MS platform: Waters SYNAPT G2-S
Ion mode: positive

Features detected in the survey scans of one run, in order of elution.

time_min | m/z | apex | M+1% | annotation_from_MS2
0.77 | 365.1046 | 9.8e5 | - |
0.77 | 380.0941 | 2.2e5 | - |
0.77 | 118.0866 | 1.1e5 | 5 |
0.77 | 203.0523 | 5.6e4 | - |
0.77 | 140.0684 | 2.5e4 | - |
0.77 | 130.0501 | 1.1e4 | - |
0.77 | 257.1462 | 9.0e3 | - |
0.86 | 543.1304 | 1.4e5 | 25 |
0.86 | 156.0421 | 2.9e4 | - |
0.92 | 123.0558 | 3.2e5 | - |
0.92 | 246.1807 | 1.9e4 | 14 |
1.00 | 527.1560 | 1.2e5 | 18 |
1.00 | 250.0927 | 2.1e4 | - |
1.00 | 399.1427 | 1.2e4 | - |
1.00 | 203.1497 | 1.2e4 | - |
1.00 | 100.0760 | 1.1e4 | - |
1.00 | 298.1864 | 8.5e3 | - |
1.06 | 186.1058 | 4.1e4 | 10 |
1.06 | 230.0952 | 2.4e4 | 15 |
1.06 | 160.1331 | 1.6e4 | - |
1.06 | 588.1874 | 1.5e4 | 23 |
1.06 | 144.1020 | 1.2e4 | - |
1.06 | 252.0767 | 9.2e3 | - |
1.12 | 348.0692 | 2.0e5 | 11 |
1.12 | 136.0620 | 8.6e4 | 7 | C5H6N5+
1.12 | 158.1177 | 2.6e4 | 9 |
1.12 | 408.0069 | 8.7e3 | - |
1.20 | 370.0508 | 3.6e4 | 14 |
1.20 | 152.0568 | 1.3e4 | 9 |
1.26 | 137.0461 | 3.9e5 | 5 |
1.26 | 119.0354 | 1.2e4 | - |
1.26 | 404.1731 | 1.2e4 | - |
1.26 | 535.1616 | 1.2e4 | 25 |
1.26 | 386.0456 | 8.3e3 | - |
1.34 | 267.1444 | 1.6e4 | - |
1.34 | 371.1118 | 1.3e4 | - |
1.40 | 120.0811 | 2.3e5 | 8 | C8H10N+
1.40 | 103.0546 | 2.7e4 | 10 |
1.40 | 136.0760 | 1.8e4 | 9 |
1.40 | 110.0352 | 1.3e4 | - |
1.40 | 119.0495 | 1.2e4 | - |
1.40 | 166.0863 | 1.2e4 | 13 |
1.48 | 153.0409 | 5.0e4 | - |
1.48 | 136.0144 | 1.3e4 | - |
1.48 | 210.0497 | 8.3e3 | 12 |
1.54 | 312.1156 | 4.5e4 | 14 |
1.54 | 290.1337 | 2.9e4 | 13 |
1.54 | 202.1801 | 2.0e4 | - |
1.54 | 161.0921 | 1.8e4 | 9 |
1.54 | 215.1024 | 9.9e3 | - |
1.60 | 426.9895 | 1.4e4 | 11 |
1.60 | 424.1001 | 1.2e4 | 18 |
1.60 | 664.1135 | 1.1e4 | 31 |
1.60 | 328.0882 | 1.0e4 | 19 |
1.60 | 556.1350 | 8.7e3 | - |
1.69 | 123.0558 | 7.9e5 | 6 |
1.69 | 267.0575 | 8.9e4 | 11 |
1.75 | 261.1440 | 7.0e4 | 12 |
1.75 | 248.1488 | 5.9e4 | 13 |
1.75 | 404.1731 | 3.9e4 | - |
1.75 | 360.1834 | 2.0e4 | - |
1.75 | 679.1012 | 1.1e4 | 27 |
1.75 | 306.1538 | 8.5e3 | 17 |
1.83 | 657.1199 | 2.9e4 | 28 |
1.83 | 673.0880 | 1.4e4 | - |
1.83 | 688.0491 | 8.4e3 | - |
1.89 | 651.1104 | 1.5e5 | 23 |
1.89 | 240.1020 | 1.8e4 | 16 |
1.97 | 613.1565 | 1.8e6 | 23 |
1.97 | 635.1385 | 6.3e5 | 22 |
1.97 | 595.1462 | 2.1e4 | 25 |
1.97 | 506.0964 | 1.1e4 | 23 |
2.03 | 484.1148 | 2.8e5 | 17 |
2.03 | 307.0820 | 1.9e5 | 25 |
2.03 | 355.0730 | 1.8e5 | 12 |
2.03 | 130.0502 | 1.4e5 | 5 |
2.03 | 308.0871 | 7.0e4 | 9 |
2.03 | 298.5689 | 5.7e4 | 27 |
2.03 | 275.5664 | 5.2e4 | 27 |
2.03 | 538.1248 | 5.2e4 | 23 | C18H28N5O10S2+
2.03 | 409.0831 | 3.8e4 | 16 |
2.03 | 267.1446 | 3.5e4 | 13 |
2.03 | 666.0679 | 3.2e4 | 66 |
2.03 | 231.0430 | 2.9e4 | 13 |
2.03 | 269.5662 | 2.3e4 | 25 |
2.03 | 243.0430 | 1.9e4 | 19 |
2.03 | 257.0762 | 1.9e4 | 13 |
2.03 | 359.2025 | 1.8e4 | 17 |
2.03 | 242.5614 | 1.8e4 | 21 |
2.03 | 326.0552 | 1.7e4 | 26 |
2.03 | 179.0484 | 1.2e4 | - |
2.03 | 235.0201 | 1.1e4 | - |
2.03 | 290.0558 | 1.1e4 | 30 |
2.03 | 177.0329 | 1.0e4 | 7 |
2.23 | 316.1356 | 8.9e3 | 15 |
2.37 | 379.1027 | 2.5e4 | 31 |
2.37 | 218.1384 | 1.2e4 | 12 |
2.37 | 136.0395 | 1.0e4 | - |
2.45 | 775.2079 | 2.5e4 | 31 |
2.45 | 370.0974 | 1.4e4 | 34 |
2.45 | 797.1896 | 1.3e4 | 37 |
2.45 | 346.0868 | 1.1e4 | 35 |
2.51 | 385.1276 | 2.2e5 | 15 | C14H21N6O5S+
2.51 | 136.0621 | 2.0e5 | 6 | C5H6N5+
2.51 | 407.1093 | 1.2e5 | 15 |
2.51 | 250.0739 | 4.2e4 | 11 |
2.51 | 276.1435 | 3.0e4 | 14 |
2.51 | 134.0274 | 2.4e4 | - |
2.51 | 284.0805 | 2.0e4 | 13 |
2.51 | 429.0913 | 2.0e4 | 19 |
2.51 | 170.0653 | 1.9e4 | 21 |
2.51 | 423.0792 | 1.4e4 | - |
2.51 | 153.0660 | 1.0e4 | - |
2.51 | 236.0776 | 9.2e3 | - |
2.71 | 313.0511 | 1.9e4 | 13 |
2.71 | 160.0756 | 1.8e4 | - |
2.85 | 137.0461 | 1.0e6 | 5 |
2.85 | 291.0694 | 9.2e5 | 10 | C10H12N4NaO5+
2.85 | 559.1486 | 6.5e5 | 22 | C20H24N8NaO10+
2.85 | 159.0278 | 2.2e5 | 5 |
2.85 | 307.0430 | 1.3e5 | 11 |
2.85 | 654.1829 | 3.8e4 | 29 |
2.85 | 574.1588 | 3.0e4 | 25 |
2.85 | 119.0355 | 2.7e4 | 5 |
2.85 | 422.0999 | 2.4e4 | - |
2.85 | 110.0353 | 2.1e4 | - |
2.85 | 269.0874 | 1.8e4 | - |
2.85 | 356.0789 | 1.4e4 | - |
2.85 | 556.1394 | 1.3e4 | - |
2.85 | 581.1302 | 1.2e4 | 26 |
2.85 | 290.0583 | 1.2e4 | 26 |
2.85 | 590.0778 | 1.1e4 | - |
2.85 | 224.0379 | 1.1e4 | - |
2.85 | 220.9980 | 1.0e4 | 8 |
2.85 | 621.1186 | 9.4e3 | 26 |
2.93 | 152.0568 | 1.1e5 | 6 | C5H6N5O+
2.93 | 306.0800 | 5.3e4 | - |
2.93 | 135.0305 | 1.3e4 | - |
2.93 | 322.0542 | 9.0e3 | - |
2.99 | 262.1642 | 2.4e4 | 15 |
2.99 | 588.1073 | 1.4e4 | - |
3.05 | 348.0694 | 2.5e4 | 13 |
3.05 | 350.0832 | 9.9e3 | - |
3.14 | 293.0737 | 4.0e4 | 11 |
3.14 | 367.1490 | 2.1e4 | - |
3.14 | 314.1830 | 1.4e4 | - |
3.14 | 499.1143 | 9.5e3 | - |
3.20 | 453.1210 | 3.3e5 | 16 | C16H22N4NaO10+
3.20 | 469.0953 | 5.9e4 | - |
3.20 | 173.1285 | 1.3e4 | - |
3.28 | 120.0811 | 5.2e5 | 8 | C8H10N+
3.28 | 103.0546 | 5.8e4 | 9 |
3.28 | 210.0499 | 3.1e4 | 10 |
3.28 | 166.0863 | 2.0e4 | 12 |
3.28 | 615.1720 | 1.3e4 | - |
3.28 | 328.6945 | 9.3e3 | 34 |
3.34 | 250.0932 | 2.8e5 | 11 |
3.34 | 136.0622 | 1.4e5 | 6 |
3.34 | 153.0410 | 6.5e4 | - |
3.34 | 417.2441 | 4.6e4 | 21 | C17H33N6O6+
3.34 | 588.1073 | 2.6e4 | 21 |
3.34 | 610.0899 | 1.5e4 | - |
3.34 | 118.0865 | 1.2e4 | - |
3.42 | 668.1533 | 1.0e4 | - |
3.42 | 334.5808 | 8.3e3 | - |
3.48 | 401.2127 | 1.8e4 | 22 |
3.48 | 476.2751 | 1.5e4 | 50 |
3.54 | 188.0706 | 1.9e5 | 10 |
3.54 | 146.0603 | 1.1e5 | 9 |
3.54 | 144.0810 | 3.2e4 | 11 |
3.54 | 118.0655 | 3.0e4 | 11 |
3.54 | 249.0604 | 1.7e4 | - |
3.54 | 170.0601 | 1.4e4 | 13 |
3.54 | 227.0787 | 1.2e4 | 15 |
3.54 | 464.0794 | 1.1e4 | 20 |
3.62 | 412.2465 | 1.1e4 | 46 |
3.68 | 404.1599 | 2.4e5 | 18 |
3.68 | 382.1780 | 1.2e5 | 20 |
3.68 | 310.1278 | 2.8e4 | 19 |
3.68 | 130.0500 | 1.6e4 | - |
3.68 | 185.0979 | 1.2e4 | - |
3.68 | 186.1053 | 1.1e4 | - |
3.68 | 317.0918 | 1.1e4 | - |
3.91 | 137.0460 | 1.8e4 | - |
3.97 | 173.1284 | 1.7e4 | - |
4.03 | 250.0933 | 6.3e5 | 9 |
4.03 | 136.0622 | 2.9e5 | 6 |
4.03 | 420.1549 | 2.6e4 | - |
4.11 | 550.1252 | 2.0e4 | - |
4.17 | 404.1602 | 3.9e5 | 18 |
4.17 | 382.1783 | 2.5e5 | 17 |
4.17 | 338.1890 | 1.2e5 | 18 |
4.17 | 420.1340 | 4.5e4 | 20 |
4.17 | 185.0982 | 2.7e4 | - |
4.17 | 186.1057 | 2.4e4 | - |
4.17 | 317.0919 | 1.8e4 | - |
4.17 | 230.0954 | 1.2e4 | - |
4.26 | 173.1284 | 3.6e4 | - |
4.26 | 217.1044 | 1.3e4 | - |
4.26 | 302.1954 | 8.3e3 | - |
4.32 | 368.0931 | 3.3e4 | - |
4.32 | 239.0516 | 1.1e4 | - |
4.40 | 188.0705 | 6.9e5 | 11 |
4.40 | 146.0603 | 3.8e5 | 8 |
4.40 | 144.0810 | 1.1e5 | 11 |
4.40 | 118.0655 | 9.9e4 | 8 |
4.40 | 170.0600 | 4.5e4 | - |
4.40 | 227.0790 | 3.2e4 | - |
4.40 | 249.0605 | 3.0e4 | - |
4.40 | 159.0918 | 1.9e4 | - | C10H11N2+
4.40 | 143.0729 | 1.9e4 | - |
4.40 | 132.0811 | 1.5e4 | - |
4.40 | 142.0654 | 1.4e4 | - |
4.46 | 786.1605 | 5.9e4 | 31 |
4.46 | 808.1421 | 4.1e4 | 32 |
4.46 | 207.1127 | 1.9e4 | - |
4.46 | 824.1082 | 1.0e4 | 30 |
4.46 | 830.1237 | 9.0e3 | 31 |
4.46 | 839.0717 | 8.7e3 | 68 |
4.52 | 664.1687 | 4.1e5 | 23 |
4.52 | 686.1503 | 1.2e5 | - |
4.52 | 261.1293 | 1.7e4 | - |
4.52 | 718.0846 | 1.2e4 | - |
4.52 | 130.0500 | 1.0e4 | - |
4.61 | 457.1371 | 3.3e5 | - |
4.61 | 417.2441 | 2.1e5 | - | C17H33N6O6+
4.61 | 439.0995 | 3.3e4 | 21 |
4.61 | 348.0693 | 3.0e4 | 14 |
4.61 | 439.2259 | 1.9e4 | - |
4.67 | 593.3068 | 2.2e4 | - |
4.67 | 615.3464 | 1.4e4 | - |
4.75 | 457.1098 | 9.6e3 | 25 |
4.89 | 530.2791 | 1.6e4 | - |
4.96 | 304.1746 | 6.4e4 | - |
5.02 | 207.1126 | 6.4e4 | - |
5.02 | 675.7727 | 5.4e4 | 75 |
5.02 | 664.7818 | 5.4e4 | 74 |
5.02 | 687.7707 | 2.0e4 | 68 |
5.02 | 120.0811 | 1.1e4 | - |
5.10 | 246.1697 | 1.2e4 | - |
5.16 | 261.1437 | 2.5e4 | - |
5.31 | 136.0621 | 2.4e5 | - |
5.39 | 622.3208 | 2.4e4 | 40 |
5.39 | 305.1577 | 2.2e4 | - |
5.39 | 622.0707 | 1.9e4 | - |
5.39 | 829.0911 | 8.6e3 | 113 |
5.45 | 279.6850 | 1.3e4 | - |
5.45 | 658.8339 | 1.1e4 | 71 |
5.51 | 295.0928 | 3.0e4 | - |
5.51 | 654.3361 | 1.2e4 | - |
5.51 | 531.2678 | 1.0e4 | - |
5.51 | 654.0846 | 9.8e3 | - |
5.51 | 246.1230 | 9.5e3 | - |
5.66 | 511.5163 | 9.5e3 | - |
5.74 | 246.1695 | 3.1e4 | - |
5.80 | 493.7643 | 8.3e3 | 69 |
5.95 | 622.3217 | 2.2e4 | - |
5.95 | 658.8355 | 9.2e3 | 88 |
6.01 | 786.1606 | 3.7e4 | 32 |
6.01 | 439.0996 | 2.6e4 | 21 | C17H20N4O8P+
6.01 | 348.0694 | 2.3e4 | 14 | C10H15N5O7P+
6.01 | 808.1426 | 1.9e4 | 32 |
6.01 | 136.0619 | 1.4e4 | - |
6.15 | 435.2042 | 1.4e4 | - |
6.15 | 684.6722 | 1.3e4 | 102 |
6.24 | 457.1099 | 2.6e4 | - | C17H22N4O9P+
6.24 | 479.0916 | 1.3e4 | - |
6.30 | 285.0973 | 1.8e4 | 21 |
6.51 | 789.3806 | 1.2e4 | 39 |
6.65 | 433.2457 | 1.8e4 | - |
6.65 | 511.2954 | 1.2e4 | - |
6.65 | 685.0066 | 1.1e4 | 77 |
6.65 | 627.3471 | 8.5e3 | - |
6.73 | 505.7733 | 9.2e3 | 68 |
6.88 | 377.1441 | 1.4e5 | 19 |
6.88 | 399.1257 | 8.0e4 | 18 |
6.88 | 789.3814 | 2.4e4 | - |
6.94 | 393.2078 | 2.0e4 | 18 |
6.94 | 371.2262 | 2.0e4 | - |
7.00 | 777.6275 | 2.0e4 | 149 |
7.00 | 630.7223 | 1.2e4 | - |
7.09 | 777.8781 | 3.3e4 | 59 |
7.29 | 605.3065 | 5.1e4 | - |
7.29 | 234.1484 | 1.7e4 | - |
7.29 | 616.2965 | 1.6e4 | - |
7.38 | 758.9663 | 7.3e4 | - |
7.38 | 758.7666 | 6.6e4 | 10 |
7.38 | 759.1671 | 5.3e4 | - |
7.38 | 758.5656 | 3.5e4 | 47 |
7.38 | 759.3671 | 3.3e4 | - |
7.44 | 742.3469 | 1.1e4 | 43 |
7.59 | 679.0620 | 1.9e5 | - |
7.59 | 660.7679 | 1.9e5 | - |
7.59 | 709.9295 | 1.7e5 | - |
7.59 | 679.2048 | 1.6e5 | - |
7.59 | 710.0727 | 1.5e5 | - |
7.59 | 678.9188 | 1.4e5 | - |
7.59 | 710.2155 | 1.2e5 | - |
7.59 | 709.7862 | 1.2e5 | - |
7.59 | 792.0711 | 8.9e4 | 72 |
7.59 | 679.4910 | 7.9e4 | - |
7.59 | 828.0828 | 7.8e4 | 75 |
7.59 | 791.9039 | 7.4e4 | 116 |
7.59 | 710.3586 | 6.9e4 | - |
7.59 | 660.4815 | 6.4e4 | 24 |
7.59 | 827.9162 | 5.5e4 | 140 |
7.59 | 709.6427 | 5.0e4 | - |
7.59 | 621.3139 | 4.7e4 | - |
7.59 | 621.4394 | 4.1e4 | - |
7.59 | 621.1887 | 3.7e4 | - |
7.59 | 621.5646 | 3.1e4 | - |
7.59 | 791.7362 | 2.9e4 | - |
7.59 | 594.6812 | 2.7e4 | - |
7.59 | 695.0663 | 2.5e4 | - |
7.59 | 546.6202 | 2.4e4 | - |
7.59 | 546.7868 | 2.4e4 | - |
7.59 | 827.7488 | 2.2e4 | - |
7.59 | 619.1901 | 2.1e4 | - |
7.59 | 695.3515 | 2.1e4 | - |
7.59 | 642.3313 | 1.8e4 | 20 |
7.59 | 619.3152 | 1.7e4 | - |
7.59 | 619.0641 | 1.7e4 | - |
7.59 | 642.4753 | 1.6e4 | - |
7.59 | 621.0636 | 1.5e4 | - |
7.59 | 782.3947 | 1.4e4 | - |
7.59 | 587.3021 | 1.4e4 | - |
7.59 | 618.9382 | 1.3e4 | 79 |
7.59 | 642.6182 | 1.2e4 | - |
7.59 | 621.8146 | 1.1e4 | - |
7.59 | 707.3575 | 1.0e4 | - |
7.59 | 780.3833 | 9.2e3 | - |
7.59 | 592.1799 | 8.8e3 | - |
7.59 | 562.2947 | 8.8e3 | - |
7.59 | 668.3426 | 8.3e3 | - |
7.65 | 478.4836 | 3.0e4 | - |
7.65 | 637.3081 | 2.4e4 | - |
7.73 | 660.6244 | 1.4e5 | - |
7.73 | 770.7275 | 1.0e5 | - |
7.73 | 770.5609 | 7.8e4 | 116 |
7.73 | 578.2977 | 7.6e4 | - |
7.73 | 661.1975 | 6.7e4 | - |
7.73 | 771.0620 | 6.2e4 | - |
7.73 | 578.4232 | 6.1e4 | - |
7.73 | 578.1725 | 5.7e4 | 50 |
7.73 | 578.5484 | 4.7e4 | - |
7.73 | 770.3933 | 3.2e4 | 63 |
7.73 | 658.8343 | 1.5e4 | 76 |
7.73 | 679.5543 | 1.2e4 | - |
7.73 | 702.3553 | 9.2e3 | - |
7.73 | 683.7733 | 8.3e3 | - |
7.79 | 660.9111 | 1.6e5 | - |
7.79 | 679.3486 | 1.3e5 | - |
7.79 | 661.0547 | 1.2e5 | - |
7.79 | 594.3048 | 6.9e4 | - |
7.79 | 594.4303 | 6.1e4 | - |
7.79 | 678.7754 | 5.8e4 | 35 |
7.79 | 594.1794 | 4.7e4 | - |
7.79 | 661.3405 | 4.7e4 | - |
7.79 | 594.5555 | 4.3e4 | - |
7.79 | 670.7723 | 2.5e4 | - |
7.79 | 671.3470 | 1.6e4 | - |
7.79 | 578.7983 | 1.5e4 | - |
7.79 | 677.4891 | 1.4e4 | - |
7.79 | 546.9546 | 1.4e4 | - |
7.79 | 593.0542 | 1.3e4 | - |
7.79 | 592.8053 | 1.2e4 | 61 |
7.79 | 592.9291 | 1.2e4 | - |
7.79 | 565.7948 | 8.4e3 | - |
7.79 | 566.0456 | 8.3e3 | - |
7.88 | 236.1254 | 8.2e4 | - |
7.88 | 565.6000 | 2.8e4 | 112 |
7.88 | 641.3087 | 9.6e3 | - |
7.94 | 677.7738 | 9.3e3 | - |
8.09 | 777.8788 | 4.3e4 | 55 |
8.09 | 778.1298 | 3.7e4 | - |
8.09 | 688.3513 | 8.8e3 | - |
8.15 | 758.9659 | 1.8e5 | - |
8.15 | 758.7659 | 1.5e5 | - |
8.15 | 759.1663 | 1.4e5 | - |
8.15 | 759.3665 | 9.4e4 | 3 |
8.15 | 759.5671 | 4.9e4 | - |
8.15 | 793.1766 | 1.4e4 | - |
8.23 | 793.3791 | 1.7e4 | - |
8.23 | 687.3463 | 1.1e4 | - |
8.23 | 793.7757 | 8.5e3 | - |
8.29 | 841.1027 | 1.0e4 | 144 |
8.44 | 316.2108 | 1.0e4 | - |
8.44 | 727.3537 | 8.8e3 | - |
8.50 | 797.4035 | 1.8e4 | - |
8.73 | 848.3990 | 1.7e4 | - |
8.79 | 779.3861 | 1.6e4 | 53 |
8.94 | 705.3659 | 8.8e3 | - |
8.94 | 673.3570 | 8.3e3 | - |
9.00 | 273.1664 | 1.1e4 | - |
9.29 | 753.3662 | 8.9e3 | - |
9.58 | 650.8494 | 1.8e4 | - |
9.58 | 780.3856 | 1.6e4 | - |
9.58 | 833.4043 | 1.6e4 | - |
9.58 | 696.3518 | 1.0e4 | - |
9.64 | 808.3894 | 1.0e4 | - |
